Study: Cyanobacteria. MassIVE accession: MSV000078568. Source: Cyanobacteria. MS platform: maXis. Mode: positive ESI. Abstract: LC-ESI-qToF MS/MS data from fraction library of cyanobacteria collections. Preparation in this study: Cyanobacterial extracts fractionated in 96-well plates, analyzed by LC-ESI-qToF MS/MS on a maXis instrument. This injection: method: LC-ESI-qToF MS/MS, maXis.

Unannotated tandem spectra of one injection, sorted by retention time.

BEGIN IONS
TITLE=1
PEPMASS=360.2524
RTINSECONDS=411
360.2513 100
358.3680 7
277.1767 7
229.0803 6
358.1077 5
217.0831 4
193.0822 4
342.2107 3
278.1757 3
151.0376 2
158.9655 2
299.1990 2
352.1980 2
230.0835 2
295.1640 2
163.0008 2
274.1313 2
278.2028 2
END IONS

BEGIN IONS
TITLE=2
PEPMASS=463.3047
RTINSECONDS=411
463.3018 100
337.1644 7
377.1947 7
127.0347 6
227.0346 4
460.4042 4
387.1297 3
416.1836 3
242.9650 3
293.2193 3
243.1170 3
365.2175 3
383.2820 3
418.2529 3
128.0349 3
156.0753 3
208.1122 3
157.0815 3
END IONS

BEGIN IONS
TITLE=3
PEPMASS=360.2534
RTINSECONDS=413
360.2511 100
229.0806 17
358.1100 11
341.2090 6
217.0833 4
358.3656 4
135.0421 4
226.9546 3
295.1634 3
277.1785 3
358.2361 3
278.1816 3
289.1507 3
158.9640 3
193.1082 2
188.0810 2
193.0840 2
263.1616 2
END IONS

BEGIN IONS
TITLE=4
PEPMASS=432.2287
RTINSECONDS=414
432.2272 100
357.1000 20
363.2163 18
226.9492 17
331.2314 12
394.1989 9
364.2387 9
228.9520 6
272.0986 6
230.0858 6
429.2205 6
134.9612 6
347.7970 6
364.2173 5
423.2624 5
308.8859 5
332.2279 5
333.1701 5
END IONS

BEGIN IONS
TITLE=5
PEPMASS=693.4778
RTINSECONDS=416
693.4753 100
360.2524 61
363.2147 24
288.9141 16
691.3055 15
359.1014 12
623.7743 10
357.1008 10
356.2290 9
361.2507 9
498.6685 9
363.1545 9
330.1439 9
253.1146 8
307.1572 8
517.8453 8
362.1928 8
599.9437 8
END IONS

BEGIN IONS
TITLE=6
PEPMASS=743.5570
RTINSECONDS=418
406.2919 100
407.2960 33
360.2500 18
740.2782 15
474.1288 10
134.9984 10
203.0245 10
418.8863 8
741.2957 8
403.2646 8
444.9407 8
305.1304 8
420.2269 8
625.2529 8
654.2833 8
162.9477 8
324.2218 8
462.1960 8
END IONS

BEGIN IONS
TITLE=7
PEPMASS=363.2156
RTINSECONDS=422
363.2154 100
360.2503 30
361.2473 26
286.3073 10
158.9646 5
247.0586 3
286.0857 3
322.9074 3
181.1020 3
183.1137 3
322.1461 3
226.9556 3
360.3500 3
232.9323 3
304.8867 3
348.1645 3
251.1977 3
341.2323 3
END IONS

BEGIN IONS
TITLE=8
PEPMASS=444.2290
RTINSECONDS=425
444.2279 100
364.2169 2
363.2124 2
361.2278 2
432.1372 2
331.2239 2
244.8865 2
346.4070 2
377.7735 2
383.2905 1
242.9220 1
335.1899 1
249.1281 1
343.3097 1
407.2349 1
139.1132 1
315.1230 1
332.2267 1
END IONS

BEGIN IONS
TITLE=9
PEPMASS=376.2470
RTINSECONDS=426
376.2453 100
234.1764 6
374.2219 5
287.1506 5
189.1526 4
143.8930 4
243.9482 4
248.9675 4
345.1482 4
258.0686 4
307.3523 4
233.9328 3
312.9077 3
357.2888 3
249.1434 3
373.3143 3
251.1707 3
135.0514 3
END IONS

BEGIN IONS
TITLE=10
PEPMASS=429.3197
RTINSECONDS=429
429.3230 100
158.9652 19
226.9512 18
351.2570 11
427.3114 11
368.4137 9
311.6886 9
381.8708 8
331.2200 8
363.2158 8
405.8400 8
330.2210 7
427.2249 7
409.1949 7
361.2553 7
385.1956 7
279.1345 7
367.1655 7
END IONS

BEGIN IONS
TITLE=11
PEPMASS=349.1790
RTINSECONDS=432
349.1785 100
273.1406 6
329.2042 6
347.2204 5
270.2994 4
248.1268 4
275.1772 4
300.9119 4
230.9381 3
107.0866 3
222.1076 3
245.8871 3
309.2010 3
235.1376 3
271.3133 3
185.1692 3
268.0398 3
273.1767 3
END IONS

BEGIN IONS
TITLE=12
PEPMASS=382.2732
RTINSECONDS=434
382.2734 100
295.1967 5
346.0702 5
231.9164 4
145.0631 4
380.2778 4
212.1979 4
218.0893 4
170.9606 4
314.1841 4
142.1225 3
342.9745 3
271.3282 3
277.1058 3
305.1829 3
316.8356 3
323.2123 3
236.1425 3
END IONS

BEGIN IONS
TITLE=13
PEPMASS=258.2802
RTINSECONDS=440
258.2784 100
256.2640 15
161.1336 10
151.1128 10
185.0906 8
133.1018 7
135.1163 7
165.1740 7
255.9500 7
171.1165 7
217.1230 7
207.1776 7
254.1383 7
256.1761 7
109.1011 7
141.9965 7
149.1288 7
174.9994 7
END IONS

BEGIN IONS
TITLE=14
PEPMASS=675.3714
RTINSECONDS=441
349.1749 100
348.2857 23
350.1833 21
406.2940 15
350.2900 10
215.1070 10
429.2001 9
592.2705 9
362.9178 9
270.3124 9
615.8918 8
360.2427 8
524.9757 7
277.1119 7
333.2066 7
178.0669 7
109.1042 7
407.3354 7
END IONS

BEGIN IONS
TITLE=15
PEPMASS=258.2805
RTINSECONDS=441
258.2794 100
256.2993 11
117.0717 10
204.1063 9
236.9482 9
109.1020 9
169.1642 9
175.1125 8
228.9219 8
171.1191 8
235.9646 8
178.9790 8
190.9718 8
149.0645 7
210.1212 7
239.1550 7
173.0433 7
216.9235 7
END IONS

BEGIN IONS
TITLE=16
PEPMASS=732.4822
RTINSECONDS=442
406.2922 100
407.2974 42
348.2772 12
408.3029 11
158.9681 9
333.2065 9
405.2811 8
255.1672 7
442.8729 7
305.1823 6
341.2325 6
537.2681 6
422.2662 6
670.7344 6
407.3673 6
730.4346 6
222.0867 6
346.2473 6
END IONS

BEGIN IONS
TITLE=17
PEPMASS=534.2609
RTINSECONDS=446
534.2574 100
532.3824 6
500.5322 5
263.1209 5
531.3879 4
531.4382 4
408.2999 4
460.2508 4
279.2264 3
357.0257 3
514.1107 3
250.0774 3
491.1147 3
181.0512 3
200.9500 3
321.1968 3
217.1934 3
233.1816 3
END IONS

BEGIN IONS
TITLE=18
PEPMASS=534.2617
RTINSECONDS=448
534.2604 100
532.3863 1
531.3856 1
164.0708 1
529.0240 1
432.2347 1
530.0546 1
406.2917 1
433.0394 1
332.9670 1
532.4630 1
212.0820 1
416.2572 1
421.1280 1
498.0153 1
434.2447 1
END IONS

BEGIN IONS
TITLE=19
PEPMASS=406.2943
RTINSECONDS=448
406.2921 100
360.2496 30
273.1077 6
242.1253 6
319.1919 6
218.9069 5
253.0290 5
157.0218 5
234.1756 5
349.2390 5
404.1483 5
361.2596 5
403.2205 5
207.0972 5
402.9608 5
325.2690 4
END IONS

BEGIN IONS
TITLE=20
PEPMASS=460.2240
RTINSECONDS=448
460.2208 100
155.0257 22
414.2112 13
157.0249 9
279.1864 9
161.1008 8
187.0454 7
436.9622 7
301.1764 6
439.7666 6
442.0569 6
382.1650 6
129.0256 6
156.0271 6
394.8476 6
361.2389 6
259.9362 6
318.1118 6
END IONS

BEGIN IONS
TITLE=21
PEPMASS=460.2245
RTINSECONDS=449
460.2240 100
155.0258 9
279.1921 5
414.2158 4
157.0226 3
378.2340 2
156.0307 2
416.2194 1
415.2193 1
204.0202 1
206.0448 1
127.0297 1
222.0316 1
END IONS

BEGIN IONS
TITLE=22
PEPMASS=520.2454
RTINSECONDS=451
520.2434 100
460.2189 1
278.2231 1
433.2400 1
217.0703 1
459.0905 1
416.8545 1
148.0773 1
363.2073 1
455.8594 1
517.3589 1
457.7055 1
291.0800 1
189.0570 1
318.2433 1
482.8011 1
164.1134 1
504.4319 1
END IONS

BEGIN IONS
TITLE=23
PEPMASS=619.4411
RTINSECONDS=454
619.4370 100
316.0984 10
617.3740 10
393.8433 10
199.1492 9
532.3063 9
158.9605 8
532.2742 8
487.2538 8
557.3494 8
583.7374 8
322.1390 8
482.8529 8
317.2140 7
288.1666 7
END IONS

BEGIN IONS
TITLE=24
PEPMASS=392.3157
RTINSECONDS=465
392.3142 100
221.1745 33
262.1776 19
250.1776 17
222.1779 15
236.1599 14
374.3025 14
375.3064 11
220.1674 7
238.1763 6
290.2072 5
263.1802 5
150.0876 5
276.1923 5
192.1354 4
251.1847 4
178.1245 4
180.1000 4
END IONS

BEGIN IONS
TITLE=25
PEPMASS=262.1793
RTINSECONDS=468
262.1784 100
247.2048 34
229.1963 13
163.1102 13
223.1766 10
226.9388 10
123.1195 9
119.0884 9
163.0822 9
260.1575 9
97.0635 8
137.1314 8
177.1233 8
220.9315 8
167.1040 8
201.1654 8
260.2852 8
135.1168 8
END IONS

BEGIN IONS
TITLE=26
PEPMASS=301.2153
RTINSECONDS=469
301.2132 100
123.1197 6
245.2293 6
201.1291 5
128.9873 5
262.1295 5
299.6830 5
196.0609 5
227.1011 5
212.0996 4
292.1270 4
179.0778 4
252.0962 4
286.2278 4
195.0617 4
161.1313 4
299.3454 4
END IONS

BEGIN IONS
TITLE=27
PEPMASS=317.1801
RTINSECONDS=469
317.1790 100
175.9065 11
168.1000 10
161.1338 9
186.0398 9
124.9662 9
203.1126 9
281.1558 9
223.1681 9
254.1228 9
179.1524 9
149.0964 9
194.1621 8
159.1190 8
219.1693 8
229.1302 8
135.0424 8
224.1772 8
END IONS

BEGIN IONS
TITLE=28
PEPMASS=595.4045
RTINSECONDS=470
317.1799 100
335.1890 48
318.1844 25
336.1933 18
337.1880 10
301.1987 10
319.1893 6
323.1936 5
574.4947 5
511.9521 5
263.1843 5
592.5233 5
285.1378 4
293.1416 4
233.1212 4
281.0991 4
303.1973 4
423.2018 4
END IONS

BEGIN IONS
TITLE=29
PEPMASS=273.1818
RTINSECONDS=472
273.1797 100
230.2184 40
212.2069 15
229.2148 13
211.2023 10
271.3127 9
114.1334 8
213.2308 8
231.2194 7
142.1504 7
232.2212 6
168.0965 6
270.8979 6
122.0747 6
159.1385 5
109.0998 5
192.1863 5
110.1041 5
END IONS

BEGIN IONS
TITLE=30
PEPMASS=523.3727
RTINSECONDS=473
273.1791 100
523.3702 34
274.1869 20
521.2411 10
136.0801 9
380.3181 9
177.1329 9
323.1932 8
267.1210 8
321.1926 8
273.3241 8
494.2802 8
185.0983 7
251.1869 7
291.2218 7
182.0323 7
174.0235 7
212.2125 7
END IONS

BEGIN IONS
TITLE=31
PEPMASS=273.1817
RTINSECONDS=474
273.1802 100
230.2182 31
212.2050 15
248.2314 12
232.2219 10
229.2159 8
160.1395 6
111.1299 6
123.1216 6
211.1002 6
124.1218 6
112.1161 6
271.3143 5
103.0816 5
223.1704 5
231.2170 5
98.0187 5
174.1576 5
END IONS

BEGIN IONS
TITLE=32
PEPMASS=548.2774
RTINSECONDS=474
548.2732 100
323.1933 23
317.1797 17
302.1230 8
324.1948 7
282.1255 5
301.1678 5
335.1927 5
262.2126 4
396.2532 4
529.3436 4
308.1795 4
319.1502 4
546.3338 4
337.1743 4
253.0979 4
432.2173 4
545.2922 4
END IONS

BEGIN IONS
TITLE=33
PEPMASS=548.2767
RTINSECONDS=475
548.2744 100
323.1955 19
317.1796 11
318.1804 7
324.1982 6
323.1508 6
301.1832 4
479.3954 4
335.0364 4
288.0687 4
544.8698 4
331.1931 3
231.2132 3
253.1491 3
207.0913 3
253.1016 3
341.1552 3
153.0886 3
END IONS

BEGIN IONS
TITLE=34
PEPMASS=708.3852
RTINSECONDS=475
708.3839 100
496.2268 13
497.2290 12
610.3177 10
371.7990 9
647.0582 8
456.2286 8
476.9016 7
377.1797 7
591.3015 7
636.3545 7
350.2027 7
385.1620 7
407.2186 6
582.3582 6
349.0155 6
706.4684 6
327.2280 6
END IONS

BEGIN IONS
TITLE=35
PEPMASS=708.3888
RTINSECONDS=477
708.3821 100
459.1793 13
361.2498 9
374.3013 9
585.0892 8
684.4919 8
705.4633 8
591.3065 8
385.1584 8
430.9177 8
226.9536 7
228.1245 7
380.2973 7
592.3523 7
243.1232 7
343.2279 7
389.8915 7
530.9203 7
END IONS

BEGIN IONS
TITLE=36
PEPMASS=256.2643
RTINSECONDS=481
256.2629 100
207.1766 8
250.9373 4
149.1331 3
130.9611 3
141.1013 3
219.2248 3
117.0932 3
214.9318 3
206.1386 3
221.1563 3
245.8837 3
245.9618 3
141.1226 3
148.0844 3
188.9637 3
59.9980 3
158.9630 3
END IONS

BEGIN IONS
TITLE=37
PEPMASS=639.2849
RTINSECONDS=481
639.2797 100
579.2648 47
580.2502 19
453.8340 16
637.2965 13
212.1977 13
478.1933 12
285.1507 12
621.2916 11
535.2399 10
538.2371 10
594.2722 10
479.2049 9
528.7397 9
604.7642 8
507.2146 8
277.1349 8
405.2409 8
END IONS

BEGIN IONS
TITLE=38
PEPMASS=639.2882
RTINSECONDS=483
639.2811 100
620.2828 58
579.2629 23
580.2595 20
621.2906 16
544.2693 15
411.0427 12
174.9465 10
560.2723 10
213.2048 9
287.1773 9
559.7814 9
545.2554 9
357.1493 9
561.2624 8
446.2212 8
636.1246 8
636.2083 8
END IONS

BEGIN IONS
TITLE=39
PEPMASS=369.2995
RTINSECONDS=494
369.2964 100
367.1912 18
299.1961 13
231.2071 6
204.0948 6
124.0509 5
133.0351 5
301.0966 5
263.1223 5
339.1985 5
145.0316 5
212.8505 4
206.1071 4
327.0731 4
142.0865 4
321.2393 4
323.2007 4
END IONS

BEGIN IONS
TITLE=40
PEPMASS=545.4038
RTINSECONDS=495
545.4024 100
219.1749 10
351.1236 10
383.1500 10
273.1833 9
273.1044 9
307.2204 9
163.9451 8
369.8922 8
543.4032 8
140.9549 8
127.0326 7
497.2472 7
497.3405 7
318.2148 7
471.3635 7
321.2291 7
513.3034 7
END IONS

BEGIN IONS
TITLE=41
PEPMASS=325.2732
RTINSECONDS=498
325.2691 100
323.1944 13
286.3112 11
287.3123 7
173.0981 7
191.1064 7
105.0653 7
187.9226 7
317.1996 6
277.2209 5
308.2983 5
300.9135 5
END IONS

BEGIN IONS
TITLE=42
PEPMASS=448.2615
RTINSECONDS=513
448.2584 100
285.1003 6
148.1183 6
126.9002 5
380.2062 5
311.9613 5
445.7843 5
415.6885 5
366.2682 5
299.2036 5
124.8998 4
438.3275 4
394.8749 4
431.3242 4
226.0730 4
334.2791 4
445.2803 4
122.0903 4
END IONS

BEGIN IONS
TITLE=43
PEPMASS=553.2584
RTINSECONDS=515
553.2537 100
226.9486 9
301.1727 7
518.2980 7
298.9215 6
550.2720 6
551.4496 6
440.1630 6
482.2191 6
526.8013 6
151.0369 6
326.8430 6
534.3703 6
455.1496 5
472.1932 5
332.9559 5
404.8365 5
421.8918 5
END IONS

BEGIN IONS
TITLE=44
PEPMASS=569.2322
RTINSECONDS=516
569.2292 100
226.9523 13
362.9262 11
235.1307 7
430.9063 6
432.9438 6
533.4366 5
523.2987 5
531.9896 5
498.9068 5
162.9450 4
242.0663 4
293.2024 4
325.2150 4
544.1639 4
279.1898 4
374.6614 4
491.1287 4
END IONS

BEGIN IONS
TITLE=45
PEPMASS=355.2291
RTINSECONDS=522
355.2291 100
288.9207 11
353.2727 10
220.9316 8
331.3018 7
313.2914 6
338.2871 5
348.1317 5
312.9293 5
135.1187 5
191.1839 5
101.0410 4
234.0794 4
325.2217 4
158.9608 4
314.2898 4
131.0912 4
146.1101 4
END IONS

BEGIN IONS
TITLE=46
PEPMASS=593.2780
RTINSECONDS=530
593.2741 100
534.2524 15
506.2156 10
460.2238 10
533.2547 10
447.2051 8
235.1333 8
575.2609 7
446.2502 7
473.2221 7
535.2391 7
591.3839 7
461.2295 6
239.0683 6
505.2260 6
389.8359 6
590.3961 6
466.8790 6
END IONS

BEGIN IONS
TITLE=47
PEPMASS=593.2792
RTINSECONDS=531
593.2764 100
533.2504 14
561.2818 7
590.3902 6
447.2565 4
591.3387 4
332.1102 4
519.2453 4
260.1221 3
431.2334 3
360.8453 3
492.2444 3
487.2516 3
458.9620 3
553.2551 3
564.2309 3
341.2104 3
395.2429 3
END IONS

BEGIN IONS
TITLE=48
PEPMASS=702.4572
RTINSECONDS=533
702.4523 100
360.2493 52
226.9526 18
361.2520 18
430.9102 15
365.1906 10
700.4188 10
338.2683 9
207.0970 9
566.8860 8
158.9682 8
432.2787 8
347.1777 8
158.1166 8
656.4225 7
261.1451 7
645.8189 7
378.2626 7
END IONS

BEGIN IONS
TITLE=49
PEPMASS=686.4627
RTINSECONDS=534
376.2464 100
686.4611 93
377.2470 22
684.4501 11
360.2562 7
158.1171 7
640.4193 7
378.2517 6
333.2052 5
591.3793 5
559.3833 5
641.4286 5
370.2981 4
418.2534 4
600.3993 4
668.4500 4
288.1698 4
566.8842 4
END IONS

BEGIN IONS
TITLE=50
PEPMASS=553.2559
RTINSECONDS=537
301.2112 100
553.2545 36
404.3329 19
413.8413 15
257.2512 14
301.2583 14
313.1982 14
295.1953 12
413.3439 12
294.2237 11
276.2239 10
404.8434 10
422.8463 10
425.2225 10
164.8300 10
281.0478 9
131.1067 9
205.1962 9
END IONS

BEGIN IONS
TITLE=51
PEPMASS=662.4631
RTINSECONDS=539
376.2464 100
662.4576 37
377.2481 25
413.3463 19
378.2474 10
413.8426 9
659.2775 8
394.2611 6
257.2488 6
321.2036 6
331.2119 5
347.2184 5
434.3698 5
313.2005 5
295.1910 5
532.9672 5
407.2654 5
309.2065 4
END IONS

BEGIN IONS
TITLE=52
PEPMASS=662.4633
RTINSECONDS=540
376.2458 100
662.4589 68
377.2480 22
413.3449 12
331.2170 8
404.3434 6
414.3418 6
659.2744 6
313.2028 6
659.3812 5
309.2084 5
660.4005 5
413.8495 5
378.2484 5
314.2046 5
422.8537 5
303.2325 4
338.2621 4
END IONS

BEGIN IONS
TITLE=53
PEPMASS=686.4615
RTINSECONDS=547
376.2455 100
377.2485 30
686.4590 29
684.4376 12
360.2507 9
333.2022 8
348.2578 3
358.2405 3
392.2144 3
684.3238 3
684.8840 3
347.1814 3
641.4207 3
212.2039 3
376.3119 3
637.9883 3
159.1214 3
314.2122 3
END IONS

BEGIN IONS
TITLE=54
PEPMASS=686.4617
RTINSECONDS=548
376.2470 100
377.2498 23
686.4598 12
684.4432 12
378.2573 7
333.2021 5
360.2498 5
327.2267 4
334.2035 4
640.4180 4
600.3943 3
551.3503 3
684.3415 3
641.4142 3
683.2934 3
361.2552 2
351.1988 2
347.1860 2
END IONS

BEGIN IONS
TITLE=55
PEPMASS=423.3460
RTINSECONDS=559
423.3447 100
421.3278 7
313.2070 6
421.2441 5
187.1460 5
359.2478 4
156.0555 4
156.1326 4
403.2082 4
171.1217 4
254.9955 4
381.1965 4
409.3018 4
332.2408 4
370.7920 4
232.2130 4
245.1509 4
220.9344 4
END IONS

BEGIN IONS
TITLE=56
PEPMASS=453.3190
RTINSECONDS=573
453.3195 100
261.0248 11
259.0157 10
407.8372 10
317.9126 10
190.9799 9
201.9565 9
415.2259 8
184.9496 8
385.2466 5
END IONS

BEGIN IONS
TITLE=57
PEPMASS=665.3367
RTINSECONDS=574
665.3345 100
561.2858 19
589.2798 19
562.2869 7
590.2794 7
226.9478 6
591.2968 4
601.2813 4
354.2617 3
574.2917 3
662.4751 3
473.2191 3
381.3027 3
517.2601 3
592.2986 3
602.2913 2
575.2908 2
608.9177 2
END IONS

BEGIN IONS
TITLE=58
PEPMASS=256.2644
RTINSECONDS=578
256.2633 100
222.1644 5
238.2484 5
133.1021 5
165.1617 5
151.1131 4
226.9962 4
234.0308 4
199.0515 4
207.1720 4
231.0625 4
189.1612 4
237.1529 4
187.1165 3
214.1135 3
END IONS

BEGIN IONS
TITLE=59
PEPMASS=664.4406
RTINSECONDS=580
664.4391 100
662.4546 19
158.9701 18
226.9512 16
589.2843 15
235.1923 13
616.4447 12
388.2006 12
391.2023 12
105.0881 11
338.2727 11
555.2384 11
302.2554 11
349.1725 11
313.2711 10
501.3217 10
564.6388 10
661.2876 10
END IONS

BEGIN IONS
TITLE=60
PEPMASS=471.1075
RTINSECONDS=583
471.1045 100
172.1162 22
116.0502 11
468.5388 5
174.1050 4
129.9902 3
128.1430 3
469.3582 3
337.2692 3
200.9523 3
381.6935 3
268.0523 3
287.0356 3
319.2196 2
357.0589 2
468.4071 2
270.0232 2
226.9474 2
END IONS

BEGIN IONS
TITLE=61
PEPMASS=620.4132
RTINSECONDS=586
620.4115 100
618.4371 30
617.4265 12
617.9364 7
226.9494 7
360.2490 6
618.5817 5
488.7755 5
490.2682 5
263.1324 5
609.4431 5
247.1276 4
527.9990 4
357.3605 4
586.3518 4
603.4243 4
618.3881 4
412.3113 4
END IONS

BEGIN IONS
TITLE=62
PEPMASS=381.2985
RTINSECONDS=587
381.2964 100
378.2549 15
379.2795 11
159.1161 8
379.3117 8
219.2514 7
359.7119 6
257.0368 6
325.1575 6
377.2895 6
376.2503 5
264.9270 5
289.2624 5
377.1929 5
166.0592 5
174.1131 4
187.1487 4
145.9463 4
END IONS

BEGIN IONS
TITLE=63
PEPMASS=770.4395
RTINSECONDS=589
770.4350 100
724.3961 47
644.3344 36
532.2420 26
684.3604 26
645.3380 26
226.9521 24
498.8972 22
726.3871 19
685.3620 17
362.9179 16
158.9628 16
646.3231 14
647.3293 14
767.4107 14
634.8668 13
488.2598 13
560.2839 13
END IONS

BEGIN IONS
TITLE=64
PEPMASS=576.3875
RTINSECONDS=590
576.3845 100
184.8926 10
460.2798 9
574.4062 9
517.4365 8
419.2381 8
528.8489 8
439.3108 7
158.9678 7
301.1723 7
234.1121 7
573.5963 7
573.9109 7
332.0770 7
569.3067 6
226.9534 6
235.1456 6
265.1405 6
END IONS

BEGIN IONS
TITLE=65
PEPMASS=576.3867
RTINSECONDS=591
576.3820 100
226.9412 12
540.3438 12
233.1537 10
519.4301 10
301.1720 9
158.9677 9
362.9357 9
565.4040 8
171.1187 8
565.8950 8
249.9352 8
453.9773 8
573.4046 8
349.2193 7
235.1332 7
574.4358 7
465.2160 7
END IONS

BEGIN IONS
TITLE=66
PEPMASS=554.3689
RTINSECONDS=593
554.3680 100
158.9703 10
363.8831 10
543.8824 9
552.3837 9
506.1888 8
394.0916 8
551.8879 7
116.0679 7
547.7484 7
133.0992 7
551.4018 7
417.2353 7
544.3719 7
516.5222 7
532.2411 7
354.2586 6
299.0757 6
END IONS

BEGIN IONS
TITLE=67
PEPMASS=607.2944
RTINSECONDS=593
607.2925 100
547.2690 11
548.2748 9
460.2278 5
576.3774 4
605.4213 4
447.2155 4
431.1896 3
519.2321 3
226.9481 3
461.2343 3
448.2182 2
462.2360 2
158.9627 2
459.2105 2
604.4353 2
587.3196 2
473.2377 2
END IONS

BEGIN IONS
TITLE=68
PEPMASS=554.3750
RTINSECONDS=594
554.3726 100
543.8734 21
551.8318 15
552.3931 14
254.1377 12
412.0882 12
367.2624 12
551.8950 12
447.2683 11
399.2527 11
538.1440 11
255.1000 11
289.1367 11
420.8900 11
133.0831 10
214.8439 10
515.0215 10
518.2335 10
END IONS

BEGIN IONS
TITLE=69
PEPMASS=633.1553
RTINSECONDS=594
633.1536 100
430.9080 90
158.9646 87
559.2689 84
587.2654 84
362.9254 69
619.2916 56
473.2361 50
376.2484 44
560.2653 43
184.8899 35
549.2867 35
584.8815 34
294.9342 33
630.2657 33
376.2882 32
268.3064 29
226.9536 28
END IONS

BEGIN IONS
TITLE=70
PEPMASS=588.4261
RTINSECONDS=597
376.2450 100
588.4218 39
377.2486 28
336.2469 5
371.2903 4
348.2466 4
546.3714 4
157.1065 4
378.2469 4
553.8778 3
263.1353 3
314.8399 3
554.1776 3
424.3563 3
586.8575 3
455.7951 3
586.5876 3
123.1172 3
END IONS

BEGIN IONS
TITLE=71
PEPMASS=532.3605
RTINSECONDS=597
532.3581 100
529.3642 12
465.2110 8
465.2513 7
329.2369 6
529.5638 6
466.2124 6
158.9642 6
522.3474 5
362.9296 5
529.8157 5
473.3571 5
395.2230 5
529.8941 5
318.7934 4
530.3762 4
473.2705 4
529.4171 4
END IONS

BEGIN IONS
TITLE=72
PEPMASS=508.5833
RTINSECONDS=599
508.5777 100
166.0900 24
494.4279 23
456.9430 23
158.1384 20
365.2632 20
373.2275 19
302.1854 17
210.0807 17
226.9464 16
256.2619 16
442.8643 16
231.7855 16
371.1637 16
463.2528 16
436.2089 15
505.3927 15
144.0720 15
END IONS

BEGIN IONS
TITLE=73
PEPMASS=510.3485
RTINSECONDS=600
510.3427 100
508.5801 54
480.4982 10
499.8791 10
232.1310 9
264.9106 8
306.9230 8
397.2360 8
155.0327 8
279.1895 8
442.8810 8
271.3307 8
479.8179 8
507.3587 8
468.2309 7
308.9102 7
499.3480 7
273.2323 7
END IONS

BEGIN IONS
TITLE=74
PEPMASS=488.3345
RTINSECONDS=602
488.3313 100
239.2504 10
465.2728 9
171.9350 8
249.0178 7
327.2964 7
420.9194 7
486.2616 7
379.3490 7
485.3462 7
314.2716 6
226.9477 6
255.2022 6
362.9315 6
440.2005 6
485.2965 6
486.4940 6
END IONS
